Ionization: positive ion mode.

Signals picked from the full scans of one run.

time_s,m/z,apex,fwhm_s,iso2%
111,113.032,7.4e1,4,-
112,277.025,2.3e1,4,-
113,666.071,4.6e1,3,-
113,205.116,2.1e1,4,-
113,668.085,1.9e1,2,-
113,166.057,7.6e1,6,-
113,538.118,5.2e1,4,-
113,119.048,4.6e1,5,-
113,152.057,4.4e1,3,-
113,113.963,3.5e1,9,-
113,667.055,3.1e1,3,-
113,275.562,2.6e1,3,-
114,219.130,4.3e1,5,-
114,379.039,1.6e1,4,-
114,219.133,4.2e1,7,-
114,213.978,3.2e1,4,-
114,159.023,2.5e1,5,-
115,219.043,2.9e1,7,-
115,170.041,6.7e1,4,-
115,142.047,3.1e1,4,-
116,169.009,6.0e1,4,-
118,241.148,5.6e1,4,-
118,121.062,2.4e1,4,-
119,219.128,3.3e1,4,-
120,128.951,4.6e1,3,-
120,311.121,2.0e1,3,-
122,288.200,3.3e1,5,-
122,385.251,2.6e1,2,-
122,780.283,1.9e1,5,-
122,544.177,1.8e1,4,-
124,241.149,3.6e1,5,-
125,186.951,1.6e1,3,-
126,128.948,3.2e1,7,-
126,130.965,3.2e1,5,-
127,246.143,2.2e1,3,-
127,184.059,3.8e1,4,-
129,158.959,6.5e1,15,-
129,307.069,1.7e1,2,-
129,141.956,4.2e1,27,-
130,128.952,3.2e1,8,-
130,123.043,2.3e1,5,-
130,145.043,1.7e1,4,-
130,478.100,6.0e1,4,-
131,568.131,2.4e1,6,-
132,158.960,7.7e1,10,-
132,221.088,2.1e1,4,-
133,268.100,3.0e1,4,-
134,179.065,1.8e1,2,-
135,358.203,1.9e1,3,-
136,117.933,1.6e1,4,-
136,160.075,7.9e1,3,-
136,351.095,6.3e1,2,-
136,335.123,5.9e1,4,-
137,323.063,2.3e1,4,-
137,166.083,1.8e1,5,-
139,128.950,4.6e1,16,-
139,347.192,1.9e1,4,-
139,141.056,1.9e1,5,-
139,120.077,1.8e1,10,-
140,189.120,7.8e1,2,-
140,388.206,2.4e1,5,-
141,283.125,5.7e1,3,-
142,314.178,2.8e1,4,-
142,139.032,1.8e1,3,-
142,268.098,1.5e1,5,-
143,376.167,1.8e1,5,-
143,271.068,1.6e1,5,-
144,114.968,1.4e1,4,-
145,111.017,1.8e1,16,-
145,305.115,5.9e1,3,-
145,121.083,2.7e1,3,-
146,321.086,3.8e1,4,-
146,328.190,3.0e1,4,-
148,130.965,5.0e1,23,-
148,113.962,4.8e1,38,-
149,215.132,2.5e1,4,-
149,186.951,2.1e1,7,-
150,128.946,3.0e1,4,-
150,116.068,2.9e1,4,-
151,114.971,1.7e1,8,-
151,279.100,4.3e1,3,-
151,219.965,4.1e1,2,-
153,131.046,8.4e1,3,-
153,149.056,4.4e1,4,-
153,107.044,2.2e1,3,-
153,107.048,2.3e1,6,-
153,166.791,1.5e1,2,-
154,338.096,4.4e1,6,-
154,435.149,1.5e1,4,-
155,137.058,6.3e1,4,-
155,219.131,2.7e1,4,-
155,114.968,1.7e1,4,-
156,745.359,4.3e1,4,-
156,344.079,4.3e1,3,-
156,130.962,3.8e1,4,-
157,215.135,1.6e1,3,-
158,317.170,3.1e1,3,-
159,155.029,7.3e1,4,-
159,382.164,4.6e1,3,-
159,137.021,4.4e1,4,-
160,203.136,8.0e1,3,-
160,249.121,6.4e1,4,-
160,261.039,3.9e1,3,-
160,217.101,3.6e1,3,-
160,132.103,1.8e1,8,-
160,139.029,1.7e1,4,-
162,441.144,7.2e1,3,-
162,221.117,6.7e1,5,-
162,422.155,5.1e1,3,-
162,202.104,5.1e1,3,-
163,242.098,6.0e1,4,-
163,141.957,3.5e1,16,-
165,157.998,1.5e1,10,-
165,113.964,4.5e1,7,-
165,171.024,1.9e1,4,-
165,531.168,1.4e1,4,-
167,260.156,7.2e1,3,-
167,159.023,5.8e1,4,-
167,158.080,2.3e1,3,-
167,422.151,2.1e1,4,-
168,516.217,2.6e1,6,-
169,128.950,4.5e1,29,-
170,346.190,1.8e1,3,-
171,130.966,5.2e1,17,-
171,132.098,3.4e1,4,-
172,816.411,1.6e1,4,-
173,186.954,2.3e1,2,-
174,231.167,4.5e1,3,-
174,111.981,1.5e1,7,-
174,113.962,4.8e1,15,-
175,360.207,4.6e1,5,-
175,158.958,8.1e1,43,-
175,364.167,1.6e1,3,-
176,342.207,4.4e1,3,-
177,243.128,6.8e1,3,-
177,135.098,4.4e1,4,-
179,235.058,2.7e1,3,-
180,186.953,2.2e1,9,-
181,499.097,4.3e1,3,-
182,113.962,5.4e1,49,-
182,141.955,3.5e1,10,-
182,114.968,1.7e1,4,-
184,700.145,4.2e1,3,-
185,375.192,1.7e1,2,-
185,450.144,4.1e1,4,-
186,253.116,6.9e1,4,-
187,759.181,2.1e1,6,-
187,406.047,2.4e1,4,-
188,229.148,8.2e1,5,-
188,130.965,4.4e1,9,-
189,128.951,4.4e1,10,-
189,186.951,2.6e1,6,-
189,141.958,2.9e1,6,-
189,116.067,1.5e1,7,-
192,223.103,4.0e1,2,-
192,192.062,2.3e1,3,-
193,249.070,6.0e1,3,-
194,483.043,6.9e1,4,-
194,207.064,5.5e1,5,-
195,267.131,5.9e1,4,-
195,237.122,6.1e1,3,-
195,166.082,2.5e1,4,-
196,113.959,4.1e1,4,-
196,115.072,2.3e1,2,-
197,186.957,2.2e1,6,-
198,374.222,4.8e1,3,-
199,756.187,4.6e1,2,-
199,141.956,3.9e1,3,-
199,441.103,5.4e1,3,-
199,375.210,1.8e1,5,-
200,419.112,6.8e1,3,-
200,171.059,5.2e1,2,-
200,513.042,3.7e1,3,-
200,195.063,3.1e1,3,-
201,205.085,2.0e1,6,-
201,758.195,4.3e1,3,-
201,731.178,1.6e1,3,-
202,375.091,1.4e1,2,-
203,581.142,3.5e1,3,-
203,186.953,2.6e1,7,-
203,916.208,1.6e1,4,-
204,599.144,5.5e1,5,-
204,743.187,2.6e1,3,-
205,128.952,4.1e1,9,-
205,341.130,3.1e1,3,-
206,147.041,5.0e1,3,-
206,259.109,2.3e1,6,-
206,444.191,4.5e1,3,-
208,130.964,5.0e1,23,-
208,787.210,8.4e1,3,-
208,693.068,6.2e1,4,-
209,128.948,3.5e1,6,-
209,141.957,3.0e1,11,-
209,179.062,2.0e1,4,-
209,157.997,1.7e1,3,-
210,377.180,2.1e1,3,-
211,344.167,1.8e1,5,-
212,186.950,2.5e1,5,-
213,417.229,2.0e1,4,-
214,457.104,8.5e1,4,-
